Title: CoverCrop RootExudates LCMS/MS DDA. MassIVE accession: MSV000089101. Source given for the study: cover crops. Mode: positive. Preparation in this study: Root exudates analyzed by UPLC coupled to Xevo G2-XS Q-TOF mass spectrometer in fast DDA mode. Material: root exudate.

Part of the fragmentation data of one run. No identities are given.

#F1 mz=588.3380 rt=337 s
201.1021=152 201.1152=999 201.1320=126 259.2115=133 273.1507=119 289.1627=243 289.1744=226 333.1872=99 345.2029=99 377.2265=221 392.7688=234 414.1761=117 421.2436=166 533.7275=99 543.3862=192 553.3445=152 571.3531=139 588.3331=253

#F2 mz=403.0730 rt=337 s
120.0789=80 143.0784=108 143.0855=151 149.0244=999 171.0100=190 171.0194=62 207.0649=706 208.0843=62 217.1240=47 229.0485=846 230.0561=84 254.1394=47 263.1662=91 321.1495=93 340.2362=57 350.3046=69 367.3359=56 367.3571=59

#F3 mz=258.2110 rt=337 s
58.0660=51 58.0704=59 100.1110=810 100.1175=276 100.1231=103 101.1169=45 131.0892=47 142.1604=999 143.1640=69 165.0714=71 185.0946=70 198.1149=50 213.1232=170 214.1284=65 223.1174=162 241.1238=70 241.1356=57 243.0824=64

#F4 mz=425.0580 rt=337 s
149.0232=315 156.0896=205 193.0434=903 193.0551=999 233.0483=610 237.0750=637 237.0890=308 276.7332=241 277.0608=493 277.0739=720 341.1754=476 367.1563=601 368.1601=369 384.1914=228 385.1611=466 405.1901=211 408.2289=215 408.2617=392

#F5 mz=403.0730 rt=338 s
100.1144=71 115.0944=97 120.0844=121 143.0836=201 149.0249=999 150.0259=91 171.0014=110 171.0101=114 207.0650=645 208.0740=101 229.0486=923 230.0510=169 255.0978=80 263.1666=85 266.2526=79 284.2574=98 341.1857=72 385.1716=90

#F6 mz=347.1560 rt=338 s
171.0781=97 175.0786=442 187.0724=63 189.0914=999 211.1155=70 227.1072=320 235.1145=311 241.1217=172 253.1270=69 257.1149=119 257.1266=92 265.1599=835 266.1631=113 266.1753=65 283.1560=71 283.1714=92 284.1770=92 329.1771=218

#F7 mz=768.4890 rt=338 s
89.0619=158 113.0964=47 133.0865=468 143.1063=42 177.1087=135 177.1193=90 187.1371=78 195.1251=48 221.1418=70 231.1569=99 231.1646=58 275.1815=74 275.1967=65 283.1832=49 319.2136=91 407.2773=46 751.4662=999 752.4758=403

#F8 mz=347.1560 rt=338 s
171.0800=235 175.0762=264 189.0905=999 190.0961=82 203.1162=83 213.0928=85 227.1087=336 228.1069=80 235.1149=289 236.1165=94 250.1353=103 251.1519=79 253.1217=110 257.1164=120 265.1588=565 266.1734=95 283.1689=243 329.1832=103

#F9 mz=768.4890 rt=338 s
89.0582=72 99.0801=92 113.0995=51 133.0851=498 133.0956=127 134.0965=56 177.1131=421 221.1352=77 231.1594=198 265.1664=62 275.1838=84 319.2126=67 363.2357=88 469.2937=49 469.3112=69 513.3362=50 751.4679=999 752.4734=367

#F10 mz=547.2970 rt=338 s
114.0920=999 133.0977=301 157.0910=205 210.1484=365 223.1520=301 268.2168=338 325.7468=224 344.7589=210 369.2801=297 385.1793=283 404.2196=255 502.1955=265 511.3705=210 512.8690=214 525.8583=265 526.3707=214 530.1895=493 547.2903=337

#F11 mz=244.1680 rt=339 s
125.0692=77 128.0550=53 141.0744=73 142.0685=51 143.0842=99 147.0841=61 155.0891=60 156.0904=92 170.1050=51 172.1176=60 174.1253=73 183.0778=62 184.0886=609 186.1245=66 188.1447=51 199.1127=999 199.1234=182 214.1628=73

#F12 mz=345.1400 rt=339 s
195.1191=116 199.1144=999 200.1150=92 213.1324=101 215.1086=111 235.1494=102 237.1632=118 241.1264=88 245.1308=112 253.1578=497 254.1673=120 263.1435=107 271.1031=87 281.1532=126 299.1568=116 299.1718=247 301.1816=118 329.1795=153

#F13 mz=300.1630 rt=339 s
145.1023=75 157.1026=48 157.1093=52 189.0972=47 199.1164=46 212.1079=250 213.1139=249 213.1282=75 214.1267=54 216.1121=58 226.1251=90 227.1061=54 241.1301=38 282.1865=999 283.1628=41 283.1728=94 283.1861=65 283.1998=86

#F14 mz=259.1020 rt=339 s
154.0888=109 155.0861=233 168.0910=80 169.1026=110 175.0769=87 183.1120=108 183.1237=146 184.0905=169 185.0912=124 185.1025=237 195.1141=106 208.0847=87 213.0548=118 213.1287=999 214.1288=100 223.1131=570 241.1217=147 241.1348=89

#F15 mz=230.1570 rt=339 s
105.0710=305 125.0174=999 143.0829=288 146.0965=800 148.0944=504 153.0463=653 153.0539=455 158.1031=277 159.0884=244 160.1087=280 174.1293=451 185.1267=349 186.1290=386 197.0838=260 200.1436=818 215.1588=500 216.0836=238 228.1762=441

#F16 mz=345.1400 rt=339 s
199.1131=697 200.1169=243 213.1281=166 215.1104=222 225.0946=239 235.1545=259 237.1679=178 239.1075=237 241.1200=160 243.0999=163 245.1208=245 253.1614=999 271.1693=219 281.1507=290 283.1717=454 299.1657=443 301.1778=581 329.1748=624

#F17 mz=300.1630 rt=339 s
131.0842=51 143.0877=51 145.0993=49 157.1046=60 169.1020=53 187.0717=44 197.0965=119 200.1092=77 212.1090=215 213.0939=46 213.1164=370 223.1227=48 226.1245=82 265.1719=63 282.1869=999 283.1652=116 283.1787=111 283.1936=140

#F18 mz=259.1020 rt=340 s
136.9381=145 145.0807=150 155.0803=220 157.0610=243 173.1042=191 175.0774=182 181.0996=176 183.1238=279 185.0579=338 185.1047=153 213.0603=165 213.1301=999 213.1435=280 223.1076=475 223.1193=303 226.1011=168 241.1211=469 241.1376=518

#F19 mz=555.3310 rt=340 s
80.0546=66 87.0430=44 89.0595=407 89.0675=71 102.0670=181 124.0810=136 133.0861=999 134.0898=41 146.0908=51 146.1023=74 155.0961=96 155.1048=65 177.1118=281 199.1250=78 221.1393=106 265.1679=38

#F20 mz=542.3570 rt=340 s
114.0907=686 114.0975=218 210.1487=969 228.1571=347 228.1684=486 266.2130=458 283.2433=274 284.2237=407 301.2462=282 301.2569=287 341.2443=443 393.2702=312 394.2921=272 397.3091=561 411.2817=999 411.3028=422 412.2861=218 524.3697=643

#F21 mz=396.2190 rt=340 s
72.0830=162 96.0876=106 133.1099=138 138.1432=149 196.1458=119 203.1154=117 210.1438=132 264.1903=117 267.1906=111 281.1931=128 293.0812=119 294.1770=157 296.1828=173 298.1667=106 314.1773=125 317.2100=999 357.2006=147 396.2220=214

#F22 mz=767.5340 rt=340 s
133.0864=66 196.1830=42 366.1953=49 378.9882=59 428.2577=46 439.0788=59 462.1832=39 545.2448=39 588.2676=51 616.7467=48 746.9703=44 749.3308=43 749.5450=72 750.5377=46 750.5647=57 760.4536=47 762.1880=46 767.5378=999

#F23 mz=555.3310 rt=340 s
80.0544=58 87.0434=33 87.0486=45 89.0603=441 102.0679=142 124.0789=128 131.0742=49 133.0860=999 134.0869=35 146.0922=50 155.0997=215 175.0951=41 177.1124=341 178.1179=31 199.1189=51 199.1277=51 221.1357=116

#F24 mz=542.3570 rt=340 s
114.0902=699 210.1485=999 228.1564=246 242.1354=213 266.2136=239 284.2281=220 298.0744=186 301.2519=349 340.2653=293 341.2486=241 341.2599=185 358.2771=151 393.2755=395 397.3010=232 411.2820=377 412.2985=240 415.2621=290 524.3647=444

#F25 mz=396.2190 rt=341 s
86.1003=458 149.0240=628 197.2021=509 199.0750=399 203.1050=356 207.0724=611 211.1144=373 267.2144=500 293.0835=433 296.2107=458 314.1812=848 315.1044=679 317.2047=553 317.2148=999 338.2206=390 355.1726=415 355.1953=719 380.2714=458

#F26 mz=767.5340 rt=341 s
254.1334=142 303.1800=68 311.7130=117 354.2443=83 411.2758=85 467.3342=79 524.3566=75 600.3088=76 609.3278=136 653.4444=195 669.7604=144 721.1931=85 721.3758=72 749.5168=89 749.5502=70 750.5388=178 751.3860=76 767.5309=999

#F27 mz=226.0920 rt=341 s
192.0816=58 193.0894=120 207.1042=35 208.1122=999 209.1148=105

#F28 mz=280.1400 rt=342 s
181.0881=128 193.0981=133 194.0972=999 194.1124=145 201.0450=197 202.0497=442 208.1122=214 220.1210=170 225.1181=174 233.1254=109 238.1302=128 247.1363=154 248.1418=159 262.1619=245 263.1431=141 265.1469=249 266.1499=166 266.1665=213

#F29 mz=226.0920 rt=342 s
192.0824=49 193.0883=106 207.1045=33 208.1122=999 209.1157=101

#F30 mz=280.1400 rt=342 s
194.0970=999 195.1004=208 201.0504=380 202.0496=730 208.1132=360 220.1171=406 222.1035=239 223.1331=179 233.1228=299 237.1209=178 238.1288=233 248.1395=309 248.1521=240 262.1644=366 265.1532=295 266.1464=193 266.1552=493 266.1694=363

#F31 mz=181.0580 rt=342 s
93.0717=77 115.0560=189 139.0523=51 140.0542=213 151.0564=152 152.0614=270 153.0638=144 153.0730=53 154.0681=64 154.0764=55 154.0835=61 163.0553=41 165.0623=69 165.0725=170 166.0662=999 167.0642=58 167.0739=263 178.0653=57

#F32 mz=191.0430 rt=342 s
91.0502=33 150.0480=275 151.0546=999 152.0617=32 163.0623=32 164.0644=204 165.0586=39 165.0694=121 189.0629=41 189.0747=99

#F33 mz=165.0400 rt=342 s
85.0164=81 115.0545=351 124.0134=56 138.0348=50 139.0570=999 140.0422=177 140.0538=243 163.0491=103 163.0583=171 163.0672=97

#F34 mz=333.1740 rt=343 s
159.1268=175 196.1795=173 201.0891=318 204.9781=166 213.0955=461 219.1009=999 220.1082=141 227.1082=487 241.1212=504 241.1338=230 242.1341=149 255.1321=160 255.1497=203 269.1964=173 285.1467=275 286.1517=256 297.1885=617 298.1931=365

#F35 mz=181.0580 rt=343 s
93.0701=41 98.9614=72 115.0562=41 140.0527=96 141.0713=65 152.0605=222 152.0693=57 153.0575=52 153.0672=277 154.0664=53 158.0780=62 165.0684=147 166.0645=999 166.0776=335 167.0695=148 167.0773=148 167.0836=55 178.0829=41

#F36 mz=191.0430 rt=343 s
105.0711=98 106.0637=57 106.0709=43 106.0780=54 107.0763=108 110.0094=105 120.0794=77 131.0572=100 150.0493=167 151.0553=999 158.0779=43 163.0586=121 164.0607=285 164.0754=40 165.0545=55 165.0623=54 165.0739=102 189.0733=213

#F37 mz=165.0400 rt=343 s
78.0439=79 79.0552=75 79.0620=161 80.0493=108 91.0469=69 99.0232=72 103.0622=134 113.0489=128 115.0546=210 116.0558=69 120.0709=79 124.0842=98 125.0367=62 139.0526=999 140.0279=88 140.0495=691 150.0312=69 163.0537=557

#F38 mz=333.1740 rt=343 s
185.0981=222 201.0902=409 203.1057=272 205.0831=423 219.1028=999 227.1089=739 228.1261=208 231.0954=187 231.1110=317 241.1239=741 241.1352=468 285.1389=235 285.1570=390 293.1069=262 297.1526=194 297.1834=294 303.1540=187 315.1951=366

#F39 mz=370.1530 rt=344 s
114.0911=510 123.1165=877 149.0222=409 149.0326=999 189.1418=489 207.0680=455 211.0769=475 213.1964=386 230.0641=389 248.0776=662 266.0797=407 266.0938=941 270.0594=345 283.1676=368 301.1729=512 301.1833=908 329.1814=635 353.2004=358

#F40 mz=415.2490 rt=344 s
81.0706=104 87.0456=270 89.0598=420 89.0638=198 99.0804=129 112.1192=140 133.0865=999 149.0216=82 177.1137=116 196.1666=102 207.0678=118 231.1681=92 239.1481=101 270.1987=87 305.1337=70 322.2542=99 374.1568=71 397.3075=104

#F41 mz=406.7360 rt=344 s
89.0586=394 97.0736=257 99.0809=254 114.0927=223 133.0871=999 149.0208=174 165.0160=223 166.0198=265 197.1004=163 209.1307=170 213.1956=205 219.1015=224 230.0956=166 231.1699=246 291.2137=178 313.0311=197 367.1477=882 392.2181=276

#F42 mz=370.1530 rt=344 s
89.0640=875 114.0992=925 138.9227=380 149.0225=545 173.0595=396 177.0657=372 196.1430=495 203.1389=702 210.0986=363 211.0090=438 265.0825=615 266.0947=784 291.1560=520 311.1986=999 325.1963=619 326.1874=627 329.1805=818 341.1739=644

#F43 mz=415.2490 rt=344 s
87.0460=161 89.0586=403 89.0658=78 112.1191=88 133.0881=999 138.0963=80 143.1106=128 145.0244=106 177.1131=150 177.1202=76 231.1873=76 235.0809=116 239.1451=78 375.2015=95 379.3083=103 397.2795=76 398.3065=120 409.7590=101

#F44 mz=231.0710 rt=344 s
129.0697=40 171.0459=86 172.0474=34 183.0821=98 185.0618=151 186.0672=999 187.0712=87 198.0643=59 199.0795=55 200.0835=545 201.0910=661 202.0959=31 213.0891=108 213.1003=32

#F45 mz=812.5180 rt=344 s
89.0620=69 133.0859=352 133.0931=139 151.0966=45 175.1007=69 177.1046=52 177.1134=240 221.1412=94 231.1645=127 265.1682=110 275.1909=200 319.2095=48 407.2673=90 513.3184=47 633.1938=49 751.4648=48 795.4937=999 796.4938=447

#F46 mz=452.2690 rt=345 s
114.0954=894 116.1025=451 133.0878=329 147.1081=244 254.8269=306 276.1880=267 278.1132=274 310.1273=252 313.2727=313 331.2536=657 340.2589=489 352.0606=397 360.2554=252 399.2595=313 405.1883=298 409.2434=321 435.2737=252 452.2679=999

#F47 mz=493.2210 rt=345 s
225.0895=138 313.1796=999 314.1800=256 314.1942=71 331.1925=34 476.2684=38

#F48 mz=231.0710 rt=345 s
129.0699=34 155.0844=38 171.0453=97 183.0809=66 185.0609=140 186.0675=999 187.0740=84 198.0683=55 199.0762=82 200.0837=565 201.0915=622 202.0938=56 213.0910=99

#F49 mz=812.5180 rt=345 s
89.0630=68 113.0944=66 113.1020=55 133.0819=90 133.0888=339 143.1067=53 177.1090=61 177.1200=91 221.1335=60 261.1788=48 328.8099=42 425.2798=59 795.5004=999 796.4940=353 796.5259=71 797.5133=54 812.5081=174 812.5300=368

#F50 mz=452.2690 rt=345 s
99.0438=324 100.1117=331 114.0924=999 145.1459=310 207.0746=358 210.1469=517 215.1324=441 228.1708=462 256.1130=317 276.7327=344 286.6971=324 323.1623=399 336.2527=338 338.1598=469 352.2018=386 411.2221=627 417.2668=338 434.3111=510

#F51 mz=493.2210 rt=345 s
144.0842=73 149.0268=31 220.1935=30 225.0944=124 231.2329=31 253.1484=31 263.0719=41 285.1895=97 313.1810=999 314.1858=164 316.2085=52 404.0850=36 414.2064=36 447.2434=67 449.2736=56 493.2147=84

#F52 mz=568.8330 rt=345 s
87.0438=209 89.0591=669 102.0651=202 102.0721=411 114.0967=264 124.0851=135 133.0865=999 134.0954=133 146.0988=135 177.1105=316 221.1378=143 251.0974=115 295.2334=161 371.2162=100 513.3836=175 519.4031=129 551.4093=133 552.8980=129

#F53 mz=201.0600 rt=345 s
115.0576=54 127.0551=36 128.0637=63 129.0688=32 153.0702=35 154.0782=40 155.0845=44 171.0444=387 172.0477=45 183.0839=42 185.0646=40 186.0680=999 187.0724=69

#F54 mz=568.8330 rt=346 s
87.0419=159 87.0489=241 89.0556=352 89.0626=313 102.0683=318 124.0794=269 133.0854=999 155.0987=150 177.1104=185 230.2403=195 256.7337=156 284.2231=197 295.2426=186 296.2389=137 329.1850=150 413.8357=281 484.3665=147 559.9368=266

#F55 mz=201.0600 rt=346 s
91.0589=32 115.0539=39 129.0701=64 142.0790=34 153.0739=64 155.0891=34 157.0647=51 161.0398=36 171.0451=423 186.0676=999 187.0709=91

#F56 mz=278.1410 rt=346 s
136.1106=56 161.1071=57 162.0923=350 201.0469=999 207.1175=77 208.1099=115 211.1147=71 221.0973=180 223.1151=215 235.1111=157 236.1213=100 237.1298=100 243.1845=96 249.1274=85 250.1335=93 251.1476=79 261.1973=208 264.1504=102

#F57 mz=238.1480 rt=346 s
83.0866=132 93.0711=88 95.0857=78 110.0921=65 110.0979=272 111.0790=48 128.1072=57 138.0929=167 138.0991=85 191.0769=48 192.0825=589 193.0902=999 194.0946=258 209.1007=50 209.1255=61 222.1308=116 223.1380=165 224.1217=46

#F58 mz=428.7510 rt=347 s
89.0601=102 89.0674=71 112.1182=37 118.0845=34 133.0884=136 136.0979=32 149.0225=454 149.0329=78 205.0488=53 207.0661=999 225.1222=34 297.0484=50 354.1956=40 356.0828=32 383.0499=30

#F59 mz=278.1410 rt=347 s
161.1086=67 162.0934=324 198.1080=48 201.0469=999 208.1134=120 209.0984=46 221.0948=159 222.1041=64 223.1122=186 235.1149=175 236.1205=120 237.1286=161 243.1847=78 249.1260=66 249.1367=73 250.1402=72 261.1959=157 264.1503=91

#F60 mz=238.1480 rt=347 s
55.0536=63 83.0850=115 83.0921=67 93.0743=68 110.0969=248 138.0954=54 182.0975=55 192.0809=474 192.0916=99 193.0880=999 194.0939=255 197.1374=61 208.1149=91 210.1403=100 220.1102=81 222.1277=270 223.1336=107 224.1499=83
